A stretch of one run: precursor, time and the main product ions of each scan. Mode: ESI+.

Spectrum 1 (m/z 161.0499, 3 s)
138.0341 (100)
161.0500 (27)

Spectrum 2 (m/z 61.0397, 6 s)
61.0478 (100)
61.0397 (71)
61.0415 (18)
61.0842 (8)

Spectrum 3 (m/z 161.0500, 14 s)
138.0341 (100)
161.0500 (24)

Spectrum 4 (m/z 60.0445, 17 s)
58.9503 (100)

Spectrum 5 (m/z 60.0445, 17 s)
57.5185 (100)

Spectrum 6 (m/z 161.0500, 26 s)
138.0341 (100)
161.0500 (24)

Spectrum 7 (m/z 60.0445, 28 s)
52.8957 (100)

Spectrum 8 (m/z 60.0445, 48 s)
53.6458 (100)

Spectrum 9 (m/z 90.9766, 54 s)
73.0841 (100)
56.9650 (43)
65.0386 (31)
55.9925 (14)

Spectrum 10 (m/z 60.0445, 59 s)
59.2801 (100)

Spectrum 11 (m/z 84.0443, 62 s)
84.0443 (100)
56.0497 (14)
53.0276 (1)

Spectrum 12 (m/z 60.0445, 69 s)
55.9388 (100)
52.4097 (95)

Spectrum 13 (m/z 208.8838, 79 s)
124.9226 (100)
122.9244 (52)

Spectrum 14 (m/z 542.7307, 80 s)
122.9244 (100)
206.8857 (90)
290.8467 (30)

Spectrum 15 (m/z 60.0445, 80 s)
52.4516 (100)

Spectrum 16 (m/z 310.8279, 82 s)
212.8515 (100)
174.8958 (34)
213.0745 (12)

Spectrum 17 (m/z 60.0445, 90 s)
57.4340 (100)

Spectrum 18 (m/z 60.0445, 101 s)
50.1265 (100)
58.3516 (85)

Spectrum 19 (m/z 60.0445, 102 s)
54.9937 (100)
53.6004 (91)

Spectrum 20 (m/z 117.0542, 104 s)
71.0685 (100)
70.0652 (27)

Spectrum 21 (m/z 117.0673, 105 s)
71.0685 (100)
70.0652 (26)

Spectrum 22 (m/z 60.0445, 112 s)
53.4093 (100)
52.2303 (97)
57.3847 (93)

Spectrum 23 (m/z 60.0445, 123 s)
58.0871 (100)

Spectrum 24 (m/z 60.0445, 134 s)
55.1772 (100)
55.2817 (98)
53.5587 (95)
55.1297 (84)
52.4268 (76)

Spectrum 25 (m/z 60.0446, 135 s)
58.0797 (100)

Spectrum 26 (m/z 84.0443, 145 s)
84.0444 (100)
56.0497 (21)

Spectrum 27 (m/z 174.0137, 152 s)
174.0137 (100)
114.0549 (10)
139.0754 (8)
155.9744 (8)
157.0860 (8)
97.0647 (6)
72.9371 (4)
69.0699 (4)
150.9621 (3)
111.0806 (3)
93.0700 (3)
90.9478 (3)
128.9635 (3)
93.8947 (3)

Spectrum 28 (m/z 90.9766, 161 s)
56.9649 (100)
73.0840 (88)
65.0386 (75)
88.0040 (38)
72.9371 (31)
53.0277 (23)

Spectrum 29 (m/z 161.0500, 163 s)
138.0341 (100)
161.0501 (19)
133.0647 (11)

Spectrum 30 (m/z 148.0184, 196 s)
138.0340 (100)
148.0185 (57)
84.0444 (29)
102.0548 (12)
61.0602 (6)

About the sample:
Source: Komagataella phaffii
Instrument: Q Exactive HF
Method: reverse phase, positive mode, DDA, Q Exactive HF
Project: Komagataella phaffii metabolites RP ACN
